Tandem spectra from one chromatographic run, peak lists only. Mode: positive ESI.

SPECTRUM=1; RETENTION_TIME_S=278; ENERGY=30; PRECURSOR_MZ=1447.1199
86.0964:1131
104.1068:265
124.9997:477
184.0734:10000
703.5743:640
744.5554:731
1447.1191:362

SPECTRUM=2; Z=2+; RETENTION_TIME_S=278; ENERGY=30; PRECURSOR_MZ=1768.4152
86.0965:1370
125.0003:394
146.9816:300
184.0733:10000
185.0773:455
198.0885:381
542.4909:1843
543.4965:600
666.4831:1775
667.4887:626
703.5759:1074
704.5758:283
725.5565:1637
726.5613:758
1406.1405:665
1407.1538:599
1428.1348:523
1429.1283:576

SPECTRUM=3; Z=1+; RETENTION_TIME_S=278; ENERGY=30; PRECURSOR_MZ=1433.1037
86.0965:1061
104.1070:202
124.9998:517
184.0733:10000
703.5741:447
730.5372:631
1433.1003:279

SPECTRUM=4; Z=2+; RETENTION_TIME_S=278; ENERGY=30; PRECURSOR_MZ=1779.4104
74.0508:264
80.6142:325
86.0964:2271
146.9820:1454
184.0731:1172
198.0883:364
304.1981:822
542.4910:8760
543.4913:1621
666.4830:9233
666.6111:317
667.4868:1993
717.5784:252
725.4144:296
725.5573:10000
726.5585:2194
1428.1252:3513
1429.1392:1393

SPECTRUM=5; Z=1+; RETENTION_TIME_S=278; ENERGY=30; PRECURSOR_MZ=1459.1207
86.0964:1073
104.1070:203
124.9998:615
184.0733:10000
703.5754:497
756.5541:745
1459.1208:334

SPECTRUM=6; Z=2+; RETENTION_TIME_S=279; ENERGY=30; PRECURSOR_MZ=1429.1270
71.0730:392
74.0503:273
80.6138:325
80.7253:271
86.0965:3652
146.9818:2837
198.0889:594
304.1978:250
502.4972:419
542.4905:9683
543.4940:6689
544.5063:214
666.4832:7632
667.4863:5688
725.5568:10000
726.5598:8818
727.5630:224
1429.1245:4521

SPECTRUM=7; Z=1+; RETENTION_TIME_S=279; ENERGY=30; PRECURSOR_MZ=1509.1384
86.0965:854
104.1068:202
125.0001:454
184.0733:10000
304.2015:229
703.5725:540
806.5690:859

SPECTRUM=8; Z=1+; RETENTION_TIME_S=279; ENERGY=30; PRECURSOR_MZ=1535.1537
86.0964:1125
104.1068:237
124.9998:582
184.0734:10000
304.2139:243
703.5729:492
832.5865:703
1015.6422:220

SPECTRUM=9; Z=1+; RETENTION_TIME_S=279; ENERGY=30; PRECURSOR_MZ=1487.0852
86.0964:1011
124.9998:544
184.0733:10000
185.0767:948
730.5392:312
731.5399:314
756.5527:303
757.5557:320
783.5762:233
1487.1030:429

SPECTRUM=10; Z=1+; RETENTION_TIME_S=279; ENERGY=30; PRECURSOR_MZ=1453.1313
86.0965:778
104.1070:207
124.9999:466
184.0733:10000
703.5739:775
750.5621:565
1453.1215:367

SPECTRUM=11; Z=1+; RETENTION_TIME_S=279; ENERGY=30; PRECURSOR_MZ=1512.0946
86.0964:1124
124.9997:592
184.0733:10000
185.0770:235
304.2096:203
730.5381:288
756.5524:1401
782.5714:351
1512.1167:465

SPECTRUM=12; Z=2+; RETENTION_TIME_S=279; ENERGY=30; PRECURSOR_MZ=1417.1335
86.0965:1794
104.1071:226
124.9998:410
146.9820:220
184.0734:10000
185.0770:603
304.2024:555
542.4909:1389
543.4940:562
666.4827:991
667.4815:696
703.5798:948
704.5800:490
725.5548:1521
726.5626:867
1407.1248:484
1428.1140:204
1429.1217:474

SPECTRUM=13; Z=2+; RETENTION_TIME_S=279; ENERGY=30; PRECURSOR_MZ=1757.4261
86.0964:709
124.9996:422
184.0733:10000
185.0764:402
304.2276:256
703.5762:837
704.5755:354
1406.1398:1013
1407.1426:905

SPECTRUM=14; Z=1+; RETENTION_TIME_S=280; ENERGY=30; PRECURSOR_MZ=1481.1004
71.0729:465
86.0963:3628
146.9816:2976
184.0732:7070
185.0765:359
198.0894:518
304.2161:1425
542.4889:5825
573.4860:474
595.4711:2206
666.4832:5596
712.4470:423
719.4588:1051
725.5557:10000
730.5402:496
731.5377:406
778.5369:5952
1481.0981:1646

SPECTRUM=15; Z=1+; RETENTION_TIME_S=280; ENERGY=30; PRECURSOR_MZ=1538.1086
86.0965:1283
124.9998:475
184.0733:10000
185.0770:214
304.1948:210
756.5554:1061
782.5683:1068
1538.1252:553

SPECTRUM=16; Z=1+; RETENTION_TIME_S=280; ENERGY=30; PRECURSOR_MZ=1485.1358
86.0964:963
124.9998:514
184.0733:10000
703.5747:505
782.5691:718
1485.1381:275

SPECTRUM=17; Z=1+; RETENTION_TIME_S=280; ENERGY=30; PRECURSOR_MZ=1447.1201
86.0965:1027
124.9999:587
184.0733:10000
304.2242:280
703.5745:714
744.5582:988
1447.1133:563

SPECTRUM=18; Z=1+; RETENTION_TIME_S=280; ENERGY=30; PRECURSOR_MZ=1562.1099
86.0964:1192
124.9998:677
184.0733:10000
304.2184:280
756.5554:786
806.5696:967
1562.0942:343

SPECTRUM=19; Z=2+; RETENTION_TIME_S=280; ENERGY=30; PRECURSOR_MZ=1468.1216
86.0965:995
124.9997:410
184.0733:10000
185.0768:724
304.2206:407
542.4901:685
666.4827:520
703.5703:459
704.5744:510
725.5578:732
1468.1298:745

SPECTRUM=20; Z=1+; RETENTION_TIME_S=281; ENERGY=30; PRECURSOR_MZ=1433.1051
86.0965:1023
104.1072:238
124.9997:542
184.0733:10000
703.5729:457
730.5370:720
1433.1033:378

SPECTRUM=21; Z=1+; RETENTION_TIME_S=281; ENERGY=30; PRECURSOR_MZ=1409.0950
86.0964:862
124.9999:466
184.0733:10000
185.0767:222
703.5748:566
706.5372:665
1409.1115:410

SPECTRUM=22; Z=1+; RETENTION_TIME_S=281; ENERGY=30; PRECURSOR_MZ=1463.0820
86.0964:991
124.9999:533
184.0733:10000
185.0768:726
706.5383:755
707.5415:753
756.5527:672
757.5564:712
1463.0867:1008

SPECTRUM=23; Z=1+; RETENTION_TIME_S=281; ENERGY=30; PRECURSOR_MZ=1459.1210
86.0964:971
124.9998:476
184.0733:10000
703.5743:669
756.5528:1000
939.6192:212
1459.1232:431

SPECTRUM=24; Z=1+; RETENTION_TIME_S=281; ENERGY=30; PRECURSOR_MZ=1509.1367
86.0964:1249
124.9998:584
146.9817:272
184.0734:10000
703.5750:401
806.5685:642
1509.1173:276

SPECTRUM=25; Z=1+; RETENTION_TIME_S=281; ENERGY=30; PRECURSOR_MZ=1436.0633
86.0965:1246
125.0001:422
146.9819:550
184.0733:10000
304.2143:248
706.5380:821
728.5185:344
729.5185:386
730.5355:1097
1436.0652:819

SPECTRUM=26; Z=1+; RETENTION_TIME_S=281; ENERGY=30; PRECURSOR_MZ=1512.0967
86.0964:1215
124.9999:575
184.0733:10000
706.5370:604
756.5538:748
806.5682:650
1512.1022:486

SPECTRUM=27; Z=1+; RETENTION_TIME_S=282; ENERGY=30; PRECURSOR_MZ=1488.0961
86.0964:1013
124.9998:544
184.0733:10000
706.5379:1100
782.5688:1146
1488.0968:642

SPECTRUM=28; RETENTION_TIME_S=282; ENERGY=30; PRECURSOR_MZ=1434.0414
71.0733:260
71.0859:314
80.9435:331
86.0964:2373
95.0860:343
146.9816:6045
184.0733:3027
198.0896:436
304.2104:449
523.4715:1473
545.4531:2893
669.4451:2642
720.5514:342
728.5193:10000
1434.0580:1785

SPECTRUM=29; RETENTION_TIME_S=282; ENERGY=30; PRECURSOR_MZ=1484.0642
71.0728:457
81.0695:454
86.0964:4363
146.9817:10000
184.0735:4504
198.0896:876
304.1861:522
304.2266:1006
523.4716:1589
545.4551:2778
573.4802:923
595.4709:5317
669.4457:2637
719.4611:2507
728.3802:410
728.5191:9688
778.5361:8501
1484.0601:2471

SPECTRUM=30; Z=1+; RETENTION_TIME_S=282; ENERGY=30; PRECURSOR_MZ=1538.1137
86.0964:1120
124.9997:555
184.0733:10000
706.5314:213
756.5529:1022
782.5688:966
832.5837:287
1538.1136:609

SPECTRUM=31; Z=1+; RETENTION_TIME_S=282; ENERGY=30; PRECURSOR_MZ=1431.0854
86.0963:4587
146.9813:5732
304.2062:3931
523.4692:1245
542.4911:8770
545.4495:2437
666.4829:6655
669.4391:886
711.9241:888
725.5569:10000
728.5204:7358
764.6735:688

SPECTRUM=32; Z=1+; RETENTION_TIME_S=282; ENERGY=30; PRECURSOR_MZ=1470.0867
86.0963:814
124.9998:392
184.0733:10000
706.5386:1212
764.5596:706
1470.0977:395

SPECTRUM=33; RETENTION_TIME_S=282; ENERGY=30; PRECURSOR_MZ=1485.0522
86.0965:2212
124.9997:499
146.9817:3015
184.0733:10000
304.2128:537
523.4684:540
545.4523:519
546.4551:207
595.4661:839
596.4709:660
669.4397:433
670.4448:228
728.5163:1360
729.5122:1072
756.5539:228
778.5328:1044
779.5412:950
782.5650:215

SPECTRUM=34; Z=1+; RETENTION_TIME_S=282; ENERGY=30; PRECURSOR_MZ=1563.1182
86.0965:1223
124.9997:432
184.0733:10000
185.0761:436
304.1918:316
756.5486:337
757.5507:412
806.5610:446
807.5665:441

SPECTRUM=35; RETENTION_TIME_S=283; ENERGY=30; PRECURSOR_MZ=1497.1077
86.0964:1164
125.0001:554
184.0734:10000
185.0776:535
304.2183:338
706.5310:523
707.5406:421
790.5754:493
791.5724:371
1497.0941:425

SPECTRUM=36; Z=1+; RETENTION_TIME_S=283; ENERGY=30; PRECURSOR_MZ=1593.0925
86.0965:790
125.0001:331
184.0734:10000
304.2058:889
706.5381:1304

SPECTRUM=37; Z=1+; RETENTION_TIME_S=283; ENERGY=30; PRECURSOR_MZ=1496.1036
86.0964:1096
104.1066:221
124.9998:496
184.0733:10000
304.2000:241
706.5369:862
790.5748:989
1496.1091:423

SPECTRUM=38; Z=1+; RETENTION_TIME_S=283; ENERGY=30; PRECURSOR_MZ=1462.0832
86.0964:995
124.9998:535
184.0733:10000
706.5394:709
756.5529:770
1462.0848:450

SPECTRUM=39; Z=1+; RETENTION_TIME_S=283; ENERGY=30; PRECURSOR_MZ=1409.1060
86.0965:826
124.9999:467
184.0734:10000
703.5737:562
706.5389:790
1409.1028:360

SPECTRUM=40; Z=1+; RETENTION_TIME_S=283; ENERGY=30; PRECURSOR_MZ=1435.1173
86.0964:1359
124.9998:506
146.9817:809
184.0733:10000
545.4557:219
669.4455:216
706.5375:609
728.5203:499
729.5261:370
729.5702:331

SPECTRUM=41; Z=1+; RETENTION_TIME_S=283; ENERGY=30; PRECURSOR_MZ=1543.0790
86.0964:952
124.9998:245
184.0734:10000
304.1858:307
304.2240:330
706.5388:2202
710.6921:235

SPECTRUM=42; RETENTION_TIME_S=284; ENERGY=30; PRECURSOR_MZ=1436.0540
86.0965:1027
124.9999:481
184.0734:10000
185.0769:480
706.5389:567
707.5390:289
730.5501:345

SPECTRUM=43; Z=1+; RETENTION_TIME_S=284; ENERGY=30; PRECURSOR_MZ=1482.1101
86.0964:1023
124.9999:572
184.0734:10000
706.5385:873
776.5798:475
1482.1066:438

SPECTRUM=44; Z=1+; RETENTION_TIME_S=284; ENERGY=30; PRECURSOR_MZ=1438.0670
86.0965:975
125.0000:551
184.0734:10000
185.0765:461
304.2056:213
706.5372:686
732.5529:765
1438.0681:496

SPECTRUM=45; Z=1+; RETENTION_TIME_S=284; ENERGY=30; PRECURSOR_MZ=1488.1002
86.0965:1190
124.9999:549
184.0734:10000
706.5383:1060
782.5692:1136
1488.0970:662

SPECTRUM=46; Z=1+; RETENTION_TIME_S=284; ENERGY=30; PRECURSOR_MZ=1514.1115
86.0965:870
125.0000:430
184.0734:10000
185.0771:266
304.2120:236
706.5376:653
808.5844:771
1514.1101:482

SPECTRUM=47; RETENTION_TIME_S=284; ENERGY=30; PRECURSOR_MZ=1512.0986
86.0964:1149
124.9998:555
184.0734:10000
706.5375:1198
756.5524:226
806.5692:1384
1512.0961:681

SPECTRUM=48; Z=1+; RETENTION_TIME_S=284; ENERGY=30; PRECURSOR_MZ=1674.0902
71.0858:1123
79.0542:1055
81.0699:2267
83.0856:1090
85.1012:770
91.0544:1074
93.0702:1018
95.0855:2610
97.1013:889
105.0700:620
107.0854:556
109.1014:1268
117.0697:514
304.2088:768
341.3036:634
577.5187:10000
651.5348:8560
652.5382:7812

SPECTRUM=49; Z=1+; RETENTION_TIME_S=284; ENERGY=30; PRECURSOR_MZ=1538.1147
86.0965:908
104.1069:205
125.0001:336
184.0734:10000
185.0768:636
304.2089:366
706.5397:510
707.5406:622
832.5850:571
833.5902:739

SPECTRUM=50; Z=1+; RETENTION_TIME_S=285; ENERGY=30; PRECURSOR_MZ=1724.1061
71.0857:801
79.0543:1205
81.0700:1832
83.0856:859
85.1012:870
91.0542:915
93.0698:996
95.0856:1550
107.0854:782
109.1013:944
121.1013:861
283.0197:784
304.1909:718
339.2887:1891
577.5189:8516
627.5340:6328
651.5342:10000
652.5378:8384

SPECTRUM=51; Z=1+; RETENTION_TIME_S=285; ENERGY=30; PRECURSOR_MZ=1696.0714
81.0699:250
95.0855:386
95.4992:257
109.1012:263
120.9659:430
184.0739:253
203.0530:278
207.9981:1356
265.0068:379
283.0189:10000
304.1970:254
577.5182:1635
599.5013:447
673.5157:226
674.5184:238
858.5276:486
859.5300:6753

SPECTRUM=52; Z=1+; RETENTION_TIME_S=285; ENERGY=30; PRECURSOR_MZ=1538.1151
86.0965:1176
125.0000:560
184.0734:10000
304.1959:238
706.5382:789
832.5887:869
1538.1335:422

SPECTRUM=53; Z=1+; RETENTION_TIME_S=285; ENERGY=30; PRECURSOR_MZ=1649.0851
71.0855:326
79.0542:380
81.0699:931
83.0853:396
91.0540:400
93.0702:388
95.0854:1166
105.0694:324
109.1015:320
121.1008:406
184.0735:320
304.2092:1748
551.5007:1144
627.5345:10000
628.5297:429
651.5361:309
652.5321:310
713.7866:481

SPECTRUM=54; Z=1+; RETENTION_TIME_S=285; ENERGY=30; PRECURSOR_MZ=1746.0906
81.0699:566
95.0852:537
135.1171:237
203.0532:255
207.9980:683
265.0083:602
283.0190:10000
284.0218:715
304.2119:842
577.5173:263
578.5114:222
649.5152:518
650.5179:773
712.9070:242
859.5378:1223
860.5292:1049
909.5407:1650
910.5489:1981

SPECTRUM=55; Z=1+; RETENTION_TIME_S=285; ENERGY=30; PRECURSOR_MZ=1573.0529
71.0854:826
81.0698:252
83.0853:341
85.1010:360
95.0852:482
109.1001:604
183.3498:248
184.0736:875
191.6573:245
239.2359:247
304.2179:944
313.2720:280
551.5039:10000
651.5356:496
652.5290:304
710.7660:265
1016.3243:267
1458.2916:273

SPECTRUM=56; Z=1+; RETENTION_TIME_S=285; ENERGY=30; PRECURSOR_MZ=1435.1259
86.0964:954
124.9999:467
184.0734:10000
304.2261:320
706.5339:445

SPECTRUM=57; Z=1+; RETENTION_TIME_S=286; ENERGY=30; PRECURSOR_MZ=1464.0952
86.0965:909
124.9998:450
184.0734:10000
732.5540:2103
1464.0959:833

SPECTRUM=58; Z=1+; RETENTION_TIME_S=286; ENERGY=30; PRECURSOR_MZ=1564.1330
86.0965:1289
125.0000:712
184.0734:10000
304.2135:227
732.5543:600
832.5869:639
1564.1384:280

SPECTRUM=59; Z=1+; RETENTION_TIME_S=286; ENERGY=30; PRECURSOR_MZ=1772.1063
86.0965:390
92.3727:395
105.5721:452
163.0682:433
203.2549:452
207.9981:408
208.9128:387
222.2355:396
271.6149:388
283.0192:10000
304.2029:1849
321.4260:355
531.9685:452
859.5160:1578
909.5491:888
935.5570:3679
1021.4662:414
1224.2719:511

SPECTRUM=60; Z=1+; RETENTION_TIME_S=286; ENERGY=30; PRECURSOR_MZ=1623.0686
71.0856:779
78.2921:485
83.0860:534
86.0960:735
95.0856:609
112.1720:479
184.0739:4084
193.6118:601
225.4319:526
304.2118:2751
425.3176:497
551.5038:10000
601.5140:978
870.8661:685

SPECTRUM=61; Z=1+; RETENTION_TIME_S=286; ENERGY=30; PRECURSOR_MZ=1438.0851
86.0965:817
124.9998:423
184.0734:10000
706.5381:1008
732.5536:1013
1438.0836:782

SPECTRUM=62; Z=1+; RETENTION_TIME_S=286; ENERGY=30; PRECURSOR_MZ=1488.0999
86.0964:790
125.0004:398
184.0733:10000
304.2181:459
706.5343:352
732.5515:937
756.5539:1094
1488.0928:755

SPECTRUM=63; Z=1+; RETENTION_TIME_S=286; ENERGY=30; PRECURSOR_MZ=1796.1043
95.0857:390
203.0530:418
265.0093:511
283.0190:10000
284.0219:721
304.2247:432
341.3054:529
627.5374:393
628.5363:325
649.5169:1630
650.5203:1115
909.5447:3774
910.5497:3730

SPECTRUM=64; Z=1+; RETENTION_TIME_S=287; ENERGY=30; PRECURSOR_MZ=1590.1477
86.0964:1133
125.0000:540
184.0734:10000
304.2024:323
732.5565:903
858.6007:1103
1590.1399:605

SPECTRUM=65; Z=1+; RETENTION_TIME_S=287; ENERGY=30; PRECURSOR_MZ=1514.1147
86.0965:890
124.9999:359
184.0734:10000
732.5553:1091
782.5691:987
1514.1105:529

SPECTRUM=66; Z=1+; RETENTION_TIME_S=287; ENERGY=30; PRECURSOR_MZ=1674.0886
146.3761:2128
161.6932:2057
174.5872:2522
304.2282:10000
383.8436:2069
422.9644:2239
509.5688:2070
577.5220:3479
601.5208:4255
602.5251:2642
651.5309:3513
652.5336:9165
713.3375:4236
1431.2122:2576

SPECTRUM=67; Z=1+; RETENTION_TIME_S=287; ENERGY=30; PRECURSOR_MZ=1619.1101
86.0964:862
125.0001:430
184.0733:10000
732.5533:1963

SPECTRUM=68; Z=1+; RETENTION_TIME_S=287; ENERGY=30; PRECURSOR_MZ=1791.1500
71.0856:994
79.0545:350
81.0699:896
83.0854:335
85.1013:448
91.0543:1427
93.0701:383
95.0857:1372
97.1011:376
105.0700:423
119.0855:1047
133.1013:467
203.1801:423
304.2238:909
341.3054:4529
342.3084:1154
627.5344:10000
628.5377:7793

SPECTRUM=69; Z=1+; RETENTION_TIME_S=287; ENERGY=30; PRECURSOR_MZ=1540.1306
86.0964:1097
124.9999:560
184.0733:10000
732.5532:1096
808.5853:1108
1540.1276:539

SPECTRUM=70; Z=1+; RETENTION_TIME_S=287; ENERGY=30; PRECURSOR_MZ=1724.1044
71.0856:1383
79.0542:1160
81.0699:2311
83.0855:1176
85.1010:1163
91.0543:2029
93.0697:1353
95.0857:2588
97.1009:927
105.0698:1245
109.1012:1272
131.0856:922
304.2127:1455
341.3055:2949
577.5191:7246
627.5342:5884
651.5351:10000
652.5381:8428

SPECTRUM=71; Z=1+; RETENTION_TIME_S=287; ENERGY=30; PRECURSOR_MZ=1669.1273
86.0963:947
124.9996:493
184.0734:10000
185.0764:705
304.1999:364
782.5740:871
783.5677:831

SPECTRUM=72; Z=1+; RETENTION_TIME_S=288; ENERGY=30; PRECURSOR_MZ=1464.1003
86.0965:946
124.9999:486
184.0733:10000
732.5539:1925
1464.0989:552

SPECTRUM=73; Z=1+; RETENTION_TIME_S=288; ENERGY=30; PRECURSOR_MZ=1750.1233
71.0856:1066
79.0542:1050
81.0698:2632
83.0855:1752
85.1011:930
91.0545:1056
93.0700:1254
95.0855:2993
97.1013:1428
109.1011:1429
121.1012:1353
265.2520:890
341.3046:3616
342.3091:1077
603.5347:10000
604.5380:7822
627.5344:7324
628.5382:5664

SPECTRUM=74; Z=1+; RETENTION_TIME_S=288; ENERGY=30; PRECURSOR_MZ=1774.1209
71.0856:1278
79.0542:920
81.0699:1707
83.0855:651
85.1012:1121
91.0543:1716
93.0699:867
95.0855:2202
97.1012:701
105.0700:1065
109.1012:920
119.0856:1224
133.1013:759
203.1796:719
341.3050:5615
342.3083:1710
627.5345:10000
628.5377:7422

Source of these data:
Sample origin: Homo sapiens
Acquired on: Thermo Q Exactive HF hybrid Orbitrap
Run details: time: 12 days; method: reversed phase C18, positive mode; material: iPSC-derived cardiomyocytes; mass range: highmz; genotype: HADHA mutant; treatment: fatty acid supplementation
Data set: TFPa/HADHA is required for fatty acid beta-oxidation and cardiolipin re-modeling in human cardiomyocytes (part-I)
